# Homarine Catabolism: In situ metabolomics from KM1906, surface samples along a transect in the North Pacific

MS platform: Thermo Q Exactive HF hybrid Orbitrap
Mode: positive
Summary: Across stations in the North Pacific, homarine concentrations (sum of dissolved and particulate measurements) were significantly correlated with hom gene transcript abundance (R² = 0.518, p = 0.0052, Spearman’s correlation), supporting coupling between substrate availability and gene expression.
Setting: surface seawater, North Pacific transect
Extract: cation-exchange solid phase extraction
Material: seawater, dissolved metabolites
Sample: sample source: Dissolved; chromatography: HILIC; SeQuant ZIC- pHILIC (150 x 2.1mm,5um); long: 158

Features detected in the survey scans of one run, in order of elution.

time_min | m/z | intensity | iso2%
17.80 | 531.884 | 2.4e4 | -
17.80 | 808.630 | 2.4e4 | -
17.80 | 591.808 | 2.3e4 | -
17.80 | 185.153 | 2.0e4 | -
17.80 | 138.091 | 1.8e4 | -
17.80 | 166.050 | 1.6e4 | -
17.82 | 300.844 | 7.2e4 | -
17.82 | 278.862 | 6.4e4 | -
17.82 | 793.765 | 5.8e4 | -
17.82 | 298.959 | 5.7e4 | -
17.82 | 576.804 | 2.4e4 | -
17.82 | 276.963 | 2.1e4 | -
17.82 | 320.928 | 1.8e4 | -
17.82 | 360.180 | 1.6e4 | -
17.82 | 136.112 | 1.5e4 | -
17.82 | 323.941 | 1.5e4 | -
17.83 | 516.862 | 3.8e4 | -
17.83 | 759.712 | 3.3e4 | -
17.83 | 111.039 | 1.7e4 | -
17.85 | 771.783 | 6.7e4 | -
17.85 | 803.675 | 4.6e4 | -
17.85 | 264.892 | 4.6e4 | -
17.85 | 366.910 | 3.1e4 | -
17.85 | 521.818 | 2.5e4 | -
17.85 | 340.348 | 1.5e4 | -
17.85 | 227.200 | 1.5e4 | -
17.85 | 179.063 | 1.5e4 | -
17.86 | 798.720 | 6.7e4 | -
17.86 | 754.756 | 6.3e4 | -
17.86 | 781.693 | 6.2e4 | -
17.86 | 547.845 | 4.1e4 | -
17.86 | 319.879 | 3.6e4 | -
17.86 | 341.861 | 3.6e4 | -
17.86 | 624.727 | 3.5e4 | -
17.86 | 258.929 | 3.1e4 | -
17.86 | 590.714 | 3.1e4 | -
17.86 | 198.149 | 2.6e4 | -
17.86 | 540.741 | 2.2e4 | -
17.86 | 579.780 | 2.0e4 | -
17.86 | 289.248 | 2.0e4 | -
17.86 | 216.159 | 1.9e4 | -
17.86 | 522.816 | 1.7e4 | -
17.88 | 569.826 | 3.6e4 | -
17.88 | 357.891 | 3.6e4 | -
17.88 | 325.885 | 1.8e4 | -
17.88 | 166.064 | 1.7e4 | -
17.88 | 150.091 | 1.5e4 | -
17.89 | 77.039 | 4.1e4 | -
17.89 | 602.746 | 3.8e4 | -
17.89 | 557.761 | 1.6e4 | -
17.91 | 382.888 | 6.4e4 | -
17.91 | 592.835 | 3.5e4 | -
17.91 | 115.050 | 2.4e4 | -
17.91 | 400.899 | 1.8e4 | -
17.91 | 232.113 | 1.7e4 | -
17.91 | 302.990 | 1.7e4 | -
17.91 | 72.045 | 1.7e4 | -
17.91 | 180.102 | 1.5e4 | -
17.92 | 362.847 | 9.2e4 | -
17.92 | 520.354 | 2.8e4 | -
17.92 | 584.790 | 2.4e4 | -
17.94 | 384.829 | 3.4e4 | -
17.94 | 517.861 | 2.2e4 | -
17.94 | 240.142 | 2.0e4 | -
17.96 | 182.027 | 1.7e4 | -
17.99 | 139.075 | 2.0e4 | -
18.00 | 116.107 | 7.7e4 | -
18.00 | 369.860 | 3.1e4 | -
18.00 | 544.798 | 1.7e4 | -
18.02 | 640.785 | 2.6e4 | -
18.02 | 212.164 | 1.9e4 | -
18.02 | 206.139 | 1.8e4 | -
18.08 | 124.040 | 2.2e4 | -
18.08 | 130.065 | 1.7e4 | -
18.08 | 211.169 | 1.6e4 | -
18.08 | 600.848 | 1.6e4 | -
18.10 | 362.928 | 1.5e4 | -
18.11 | 391.960 | 8.5e4 | -
18.11 | 421.872 | 1.7e4 | -
18.14 | 111.039 | 1.6e4 | -
18.16 | 456.882 | 2.1e4 | -
18.17 | 86.097 | 2.0e4 | -
18.17 | 108.045 | 1.7e4 | -
18.17 | 209.153 | 1.6e4 | -
18.17 | 188.948 | 1.5e4 | -
18.19 | 97.040 | 6.9e4 | -
18.19 | 85.051 | 5.8e4 | -
18.19 | 96.056 | 5.7e4 | -
18.19 | 120.056 | 4.0e4 | -
18.19 | 69.045 | 3.7e4 | -
18.19 | 109.076 | 2.3e4 | -
18.19 | 213.077 | 2.1e4 | -
18.19 | 144.081 | 1.7e4 | -
18.19 | 141.983 | 1.6e4 | -
18.21 | 97.051 | 2.7e4 | -
18.22 | 107.061 | 2.1e4 | -
18.22 | 113.046 | 1.8e4 | -
18.22 | 101.079 | 1.7e4 | -
18.22 | 333.055 | 1.6e4 | -
18.22 | 182.027 | 1.6e4 | -
18.24 | 195.121 | 2.1e4 | -
18.24 | 60.058 | 2.0e4 | -
18.24 | 82.053 | 1.5e4 | -
18.25 | 402.884 | 2.7e4 | -
18.25 | 135.066 | 1.9e4 | -
18.25 | 166.050 | 1.5e4 | -
18.27 | 84.058 | 1.7e4 | -
18.28 | 339.903 | 1.8e4 | -
18.28 | 430.782 | 1.8e4 | -
18.28 | 127.087 | 1.6e4 | -
18.30 | 380.810 | 2.2e4 | -
18.30 | 464.796 | 1.9e4 | -
18.30 | 365.930 | 1.8e4 | -
18.30 | 300.928 | 1.6e4 | -
18.31 | 408.800 | 4.1e4 | -
18.31 | 442.814 | 3.3e4 | -
18.31 | 387.912 | 2.9e4 | -
18.31 | 420.831 | 2.3e4 | -
18.31 | 484.835 | 1.9e4 | -
18.31 | 437.858 | 1.8e4 | -
18.31 | 399.846 | 1.6e4 | -
18.33 | 77.039 | 4.4e4 | -
18.33 | 462.854 | 2.1e4 | -
18.33 | 227.369 | 2.0e4 | -
18.33 | 202.143 | 1.8e4 | -
18.33 | 211.061 | 1.7e4 | -
18.34 | 421.828 | 2.5e4 | -
18.36 | 73.040 | 2.1e4 | -
18.36 | 213.160 | 1.5e4 | -
18.39 | 415.876 | 2.1e4 | -
18.39 | 212.936 | 1.6e4 | -
18.41 | 188.948 | 1.9e4 | -
18.41 | 102.055 | 1.6e4 | -
18.42 | 249.185 | 1.8e4 | -
18.45 | 170.154 | 1.9e4 | -
18.47 | 457.879 | 2.8e4 | -
18.47 | 475.893 | 2.4e4 | -
18.47 | 93.041 | 2.0e4 | -
18.47 | 60.058 | 1.8e4 | -
18.47 | 182.027 | 1.7e4 | -
18.47 | 180.939 | 1.6e4 | -
18.48 | 217.180 | 1.8e4 | -
18.48 | 179.063 | 1.7e4 | -
18.50 | 323.910 | 1.8e4 | -
18.50 | 380.897 | 1.7e4 | -
18.50 | 346.982 | 1.6e4 | -
18.52 | 362.847 | 1.6e4 | -
18.53 | 397.915 | 3.2e4 | -
18.53 | 175.119 | 3.1e4 | -
18.53 | 139.075 | 2.2e4 | -
18.53 | 117.102 | 1.9e4 | -
18.55 | 469.938 | 3.4e4 | -
18.55 | 392.960 | 2.7e4 | -
18.55 | 124.041 | 2.3e4 | -
18.55 | 218.895 | 1.8e4 | -
18.56 | 207.017 | 2.6e4 | -
18.56 | 143.011 | 1.6e4 | -
18.58 | 390.964 | 2.4e4 | -
18.58 | 250.891 | 1.6e4 | -
18.58 | 381.880 | 1.6e4 | -
18.58 | 340.267 | 1.6e4 | -
18.58 | 104.107 | 1.5e4 | -
18.59 | 473.897 | 2.2e4 | -
18.59 | 440.905 | 2.0e4 | -
18.59 | 75.094 | 1.6e4 | -
18.61 | 338.869 | 2.6e4 | -
18.61 | 151.096 | 1.8e4 | -
18.62 | 398.913 | 1.9e4 | -
18.62 | 232.113 | 1.6e4 | -
18.64 | 334.089 | 2.0e4 | -
18.64 | 127.087 | 1.7e4 | -
18.66 | 186.952 | 4.1e4 | -
18.66 | 124.041 | 2.4e4 | -
18.66 | 166.050 | 1.9e4 | -
18.66 | 522.872 | 1.9e4 | -
18.67 | 393.957 | 1.7e4 | -
18.69 | 164.970 | 2.7e4 | -
18.69 | 170.154 | 1.6e4 | -
18.69 | 261.121 | 1.6e4 | -
18.70 | 178.122 | 2.2e4 | -
18.70 | 174.112 | 2.1e4 | -
18.70 | 198.943 | 1.7e4 | -
18.70 | 157.086 | 1.6e4 | -
18.72 | 474.893 | 5.9e4 | -
18.72 | 395.919 | 4.2e4 | -
18.72 | 100.040 | 2.0e4 | -
18.73 | 552.870 | 2.1e4 | -
18.73 | 121.101 | 1.9e4 | -
18.73 | 226.936 | 1.6e4 | -
18.75 | 213.160 | 1.6e4 | -
18.76 | 141.051 | 5.0e4 | -
18.76 | 506.852 | 1.8e4 | -
18.78 | 136.112 | 1.7e4 | -
18.78 | 184.920 | 1.6e4 | -
18.80 | 227.362 | 1.8e4 | -
18.80 | 194.997 | 1.5e4 | -
18.81 | 178.986 | 3.7e4 | -
18.83 | 218.984 | 2.4e4 | -
18.83 | 274.936 | 1.8e4 | -
18.86 | 482.836 | 2.2e4 | -
18.86 | 124.041 | 1.6e4 | -
18.86 | 340.882 | 1.5e4 | -
18.87 | 193.002 | 2.6e4 | -
18.87 | 600.848 | 1.5e4 | -
18.90 | 300.928 | 1.7e4 | -
18.92 | 362.928 | 2.1e4 | -
18.92 | 138.066 | 2.0e4 | -
18.95 | 151.096 | 1.7e4 | -
19.01 | 124.041 | 1.7e4 | -
19.01 | 83.086 | 1.6e4 | -
19.03 | 316.188 | 1.7e4 | -
19.03 | 250.891 | 1.5e4 | -
19.05 | 123.080 | 1.7e4 | -
19.06 | 182.165 | 1.7e4 | -
19.11 | 165.067 | 1.5e4 | -
19.12 | 227.362 | 1.8e4 | -
19.12 | 109.076 | 1.8e4 | -
19.12 | 356.279 | 1.8e4 | -
19.14 | 276.920 | 2.0e4 | -
19.14 | 197.153 | 1.6e4 | -
19.15 | 100.051 | 2.0e4 | -
19.15 | 182.027 | 1.6e4 | -
19.17 | 198.943 | 1.7e4 | -
19.19 | 404.858 | 1.7e4 | -
19.19 | 172.097 | 1.6e4 | -
19.20 | 67.042 | 2.2e4 | -
19.23 | 504.860 | 1.5e4 | -
19.30 | 478.865 | 4.7e4 | -
19.31 | 480.857 | 1.7e4 | -
19.33 | 182.165 | 1.8e4 | -
19.34 | 141.051 | 5.2e4 | -
19.34 | 552.870 | 1.9e4 | -
19.37 | 124.040 | 2.7e4 | -
19.37 | 111.039 | 1.8e4 | -
19.39 | 86.097 | 2.9e4 | -
19.39 | 214.902 | 2.5e4 | -
19.39 | 438.842 | 1.6e4 | -
19.39 | 370.982 | 1.5e4 | -
19.40 | 96.045 | 8.3e4 | -
19.40 | 85.051 | 7.8e4 | -
19.40 | 96.056 | 7.2e4 | -
19.40 | 120.056 | 5.0e4 | -
19.40 | 113.046 | 3.7e4 | -
19.40 | 69.045 | 3.5e4 | -
19.40 | 88.051 | 3.4e4 | -
19.40 | 123.055 | 3.4e4 | -
19.40 | 73.040 | 3.1e4 | -
19.40 | 334.089 | 2.8e4 | -
19.40 | 121.051 | 2.4e4 | -
19.40 | 144.081 | 2.1e4 | -
19.40 | 84.081 | 2.1e4 | -
19.40 | 126.078 | 1.8e4 | -
19.40 | 183.975 | 1.6e4 | -
19.42 | 137.057 | 3.4e4 | -
19.42 | 159.065 | 2.5e4 | -
19.42 | 120.081 | 2.0e4 | -
19.42 | 108.045 | 1.9e4 | -
19.42 | 109.076 | 1.9e4 | -
19.42 | 60.058 | 1.6e4 | -
19.43 | 136.062 | 2.6e4 | -
19.43 | 136.076 | 2.6e4 | -
19.43 | 188.128 | 2.0e4 | -
19.43 | 134.096 | 1.7e4 | -
19.43 | 261.121 | 1.7e4 | -
19.43 | 303.903 | 1.6e4 | -
19.43 | 156.077 | 1.5e4 | -
19.45 | 213.077 | 2.4e4 | -
19.45 | 255.116 | 2.3e4 | -
19.45 | 182.027 | 2.1e4 | -
19.45 | 228.105 | 2.1e4 | -
19.45 | 170.154 | 1.7e4 | -
19.47 | 97.040 | 7.3e4 | -
19.47 | 77.039 | 5.8e4 | -
19.47 | 158.096 | 1.7e4 | -
19.47 | 166.144 | 1.6e4 | -
19.48 | 127.087 | 1.6e4 | -
19.48 | 353.905 | 1.6e4 | -
19.50 | 217.107 | 4.4e4 | -
19.50 | 264.889 | 2.0e4 | -
19.50 | 230.175 | 1.9e4 | -
19.50 | 174.112 | 1.9e4 | -
19.50 | 135.066 | 1.8e4 | -
19.50 | 492.323 | 1.8e4 | -
19.50 | 158.117 | 1.7e4 | -
19.50 | 108.056 | 1.5e4 | -
19.51 | 188.948 | 2.2e4 | -
19.51 | 172.116 | 1.8e4 | -
19.51 | 170.117 | 1.5e4 | -
19.53 | 70.041 | 2.5e4 | -
19.53 | 121.101 | 1.7e4 | -
19.54 | 125.090 | 1.8e4 | -
19.54 | 143.011 | 1.6e4 | -
19.54 | 370.982 | 1.5e4 | -
19.56 | 279.159 | 7.0e4 | -
19.56 | 211.096 | 2.7e4 | -
19.56 | 240.142 | 2.1e4 | -
19.56 | 82.066 | 2.0e4 | -
19.56 | 130.065 | 1.8e4 | -
19.56 | 130.958 | 1.7e4 | -
19.56 | 119.062 | 1.5e4 | -
19.57 | 97.065 | 2.9e4 | -
19.57 | 209.153 | 1.6e4 | -
19.59 | 130.061 | 2.4e4 | -
19.61 | 180.939 | 1.7e4 | -
19.62 | 117.102 | 2.2e4 | -
19.62 | 123.080 | 1.9e4 | -
19.62 | 232.114 | 1.7e4 | -
19.62 | 93.041 | 1.7e4 | -
19.64 | 169.122 | 5.7e4 | -
19.64 | 227.356 | 1.9e4 | -
19.64 | 212.164 | 1.8e4 | -
19.64 | 323.909 | 1.7e4 | -
19.65 | 103.087 | 2.2e4 | -
19.65 | 128.082 | 1.6e4 | -
19.67 | 380.898 | 2.1e4 | -
19.67 | 338.870 | 2.1e4 | -
19.67 | 475.893 | 1.7e4 | -
19.68 | 198.943 | 1.9e4 | -
19.68 | 72.045 | 1.9e4 | -
19.68 | 424.263 | 1.8e4 | -
19.68 | 195.088 | 1.7e4 | -
19.68 | 311.945 | 1.7e4 | -
19.70 | 234.133 | 2.6e4 | -
19.70 | 280.910 | 1.8e4 | -
19.70 | 119.086 | 1.5e4 | -
19.71 | 138.091 | 1.7e4 | -
19.73 | 179.063 | 1.7e4 | -
19.73 | 340.267 | 1.6e4 | -
19.73 | 480.856 | 1.5e4 | -
19.74 | 298.902 | 2.6e4 | -
19.74 | 60.058 | 2.0e4 | -
19.76 | 93.070 | 2.0e4 | -
19.76 | 274.936 | 1.5e4 | -
19.78 | 308.885 | 1.9e4 | -
19.78 | 213.160 | 1.6e4 | -
19.79 | 83.086 | 1.6e4 | -
19.81 | 183.974 | 2.0e4 | -
19.81 | 108.056 | 1.6e4 | -
19.82 | 194.997 | 1.5e4 | -
19.82 | 217.180 | 1.5e4 | -
19.84 | 130.065 | 1.8e4 | -
19.85 | 318.899 | 1.7e4 | -
19.87 | 232.114 | 1.6e4 | -
19.88 | 420.332 | 1.9e4 | -
19.90 | 195.088 | 1.5e4 | -
19.92 | 353.905 | 2.1e4 | -
19.92 | 266.914 | 1.7e4 | -
19.92 | 299.942 | 1.7e4 | -
19.93 | 200.968 | 2.7e4 | -
19.93 | 316.188 | 2.0e4 | -
19.93 | 320.884 | 1.6e4 | -
19.93 | 233.122 | 1.6e4 | -
19.95 | 90.092 | 5.6e4 | -
19.95 | 179.010 | 2.2e4 | -
19.95 | 180.102 | 1.7e4 | -
19.96 | 73.077 | 2.0e4 | -
19.98 | 124.041 | 2.2e4 | -
19.98 | 261.121 | 1.8e4 | -
19.98 | 180.981 | 1.7e4 | -
20.01 | 279.902 | 2.1e4 | -
20.01 | 337.899 | 1.5e4 | -
20.02 | 294.972 | 2.8e4 | -
20.02 | 151.096 | 2.2e4 | -
20.02 | 229.199 | 1.8e4 | -
20.02 | 222.950 | 1.6e4 | -
20.06 | 124.041 | 2.2e4 | -
20.06 | 197.153 | 1.6e4 | -
20.06 | 75.094 | 1.6e4 | -
20.07 | 136.112 | 1.6e4 | -
20.10 | 143.011 | 2.0e4 | -
20.15 | 103.087 | 3.0e4 | -
20.15 | 188.948 | 2.3e4 | -
20.16 | 314.886 | 2.1e4 | -
20.16 | 159.149 | 1.9e4 | -
20.16 | 226.904 | 1.8e4 | -
20.16 | 358.918 | 1.7e4 | -
20.18 | 211.169 | 1.5e4 | -
20.20 | 442.901 | 1.6e4 | -
20.20 | 424.263 | 1.6e4 | -
20.20 | 128.082 | 1.5e4 | -
20.21 | 335.978 | 2.2e4 | -
20.21 | 252.928 | 1.5e4 | -
20.21 | 75.094 | 1.5e4 | -
20.23 | 311.945 | 2.0e4 | -
20.23 | 130.958 | 1.9e4 | -
20.24 | 198.949 | 1.8e4 | -
20.24 | 320.884 | 1.7e4 | -
20.26 | 398.913 | 1.9e4 | -
20.27 | 173.081 | 1.5e4 | -
20.29 | 165.067 | 1.7e4 | -
20.29 | 227.352 | 1.7e4 | -
20.29 | 420.332 | 1.6e4 | -
20.30 | 136.950 | 6.2e4 | -
20.30 | 300.928 | 1.5e4 | -
20.32 | 197.017 | 2.1e4 | -
20.32 | 276.920 | 2.0e4 | -
20.32 | 304.175 | 1.7e4 | -
20.33 | 216.159 | 1.8e4 | -
20.33 | 325.896 | 1.6e4 | -
20.33 | 126.091 | 1.5e4 | -
